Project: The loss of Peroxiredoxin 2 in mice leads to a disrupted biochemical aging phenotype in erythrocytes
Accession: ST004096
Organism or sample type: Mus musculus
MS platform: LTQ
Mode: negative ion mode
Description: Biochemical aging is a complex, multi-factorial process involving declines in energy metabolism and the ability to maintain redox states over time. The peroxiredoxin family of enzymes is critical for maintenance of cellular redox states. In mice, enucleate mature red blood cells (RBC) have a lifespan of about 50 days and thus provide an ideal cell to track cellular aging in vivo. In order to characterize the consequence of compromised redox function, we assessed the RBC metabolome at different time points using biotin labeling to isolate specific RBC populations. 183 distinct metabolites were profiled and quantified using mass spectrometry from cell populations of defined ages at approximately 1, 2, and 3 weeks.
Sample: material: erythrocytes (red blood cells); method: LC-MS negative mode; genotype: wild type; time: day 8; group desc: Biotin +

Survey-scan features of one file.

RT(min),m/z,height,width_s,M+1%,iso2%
0.54,364.8,2.3e4,2,13,8
0.55,264.9,4.4e5,3,3,-
0.55,530.8,4.5e4,3,9,5
0.56,132.1,8.3e4,3,-,-
0.56,339.0,6.1e4,3,7,4
0.56,450.8,2.9e4,2,-,-
0.57,185.0,1.5e5,2,-,-
0.57,167.0,2.7e4,2,-,-
0.59,283.0,2.8e4,3,-,-
0.59,362.7,2.3e4,2,-,-
0.59,380.6,2.1e4,2,-,-
0.60,169.0,7.0e4,3,9,-
0.60,259.1,4.7e4,3,9,5
0.60,171.1,4.1e4,3,9,-
0.60,229.0,2.5e4,3,-,-
0.60,364.8,2.2e4,3,-,-
0.60,267.0,2.1e4,4,-,-
0.60,454.7,1.8e4,3,22,11
0.61,195.0,2.8e5,3,-,-
0.61,292.8,1.3e5,3,-,-
0.61,143.0,1.2e5,3,5,-
0.61,390.7,9.6e4,2,-,-
0.61,488.5,5.2e4,2,-,-
0.61,586.5,2.3e4,2,-,-
0.61,357.0,2.2e4,3,32,10
0.61,130.1,1.7e4,3,-,-
0.61,366.7,1.6e4,2,-,-
0.61,603.6,2.4e4,1,15,-
0.61,252.6,2.2e4,2,-,-
0.63,708.8,7.7e4,2,22,14
0.63,565.1,3.1e4,3,-,-
0.63,146.1,2.1e4,3,-,-
0.63,806.7,1.6e4,2,-,-
0.64,611.1,1.6e5,3,-,-
0.64,133.0,1.5e5,2,-,-
0.64,207.0,1.9e4,2,-,-
0.64,604.1,6.3e4,2,-,-
0.64,302.9,3.2e4,2,22,-
0.64,461.8,2.8e4,3,-,-
0.64,141.0,2.2e4,3,-,-
